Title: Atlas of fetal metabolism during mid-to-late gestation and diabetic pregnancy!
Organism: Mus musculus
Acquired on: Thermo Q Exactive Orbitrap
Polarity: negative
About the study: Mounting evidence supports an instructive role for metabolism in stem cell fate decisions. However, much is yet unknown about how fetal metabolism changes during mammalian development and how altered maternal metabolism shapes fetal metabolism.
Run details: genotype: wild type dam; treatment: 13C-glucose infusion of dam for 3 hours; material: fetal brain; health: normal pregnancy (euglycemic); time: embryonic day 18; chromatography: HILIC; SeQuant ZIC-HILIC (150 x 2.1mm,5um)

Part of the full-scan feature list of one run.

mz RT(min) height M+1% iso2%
199.0253 5.12 3.3e4 - -
392.1239 5.12 3.0e4 - -
340.1283 5.12 2.0e4 - -
346.0792 5.12 1.9e4 - -
367.1159 5.12 1.8e4 - -
186.9638 5.12 1.5e4 - -
94.9686 5.12 1.2e4 - -
281.0294 5.12 1.0e4 - -
373.0007 5.17 8.8e4 - -
182.9541 5.17 7.5e4 - -
315.0010 5.17 6.1e4 - -
122.9740 5.17 5.8e4 - -
425.1073 5.17 5.7e4 - -
154.0491 5.17 5.1e4 - -
389.0834 5.17 4.9e4 - -
303.0097 5.17 4.9e4 - -
199.0658 5.17 3.2e4 - -
347.0160 5.17 3.0e4 - -
173.9560 5.17 2.4e4 - -
380.9864 5.17 2.2e4 - -
447.0889 5.17 1.9e4 - -
457.1537 5.17 1.8e4 - -
145.0600 5.17 1.7e4 - -
233.0399 5.17 1.6e4 - -
403.1092 5.17 1.4e4 - -
348.0948 5.17 1.3e4 - -
411.0284 5.17 1.3e4 - -
176.0312 5.17 1.2e4 - -
389.0469 5.23 1.7e5 14 -
410.1232 5.23 1.4e5 - -
399.0802 5.23 9.7e4 - -
259.1285 5.23 4.7e4 - -
210.0788 5.23 3.3e4 - -
436.1499 5.23 3.0e4 - -
129.0000 5.23 2.5e4 - -
293.1128 5.23 2.4e4 - -
325.0344 5.23 2.2e4 - -
225.0323 5.23 2.1e4 - -
141.0376 5.23 1.8e4 - -
174.9529 5.23 1.7e4 - -
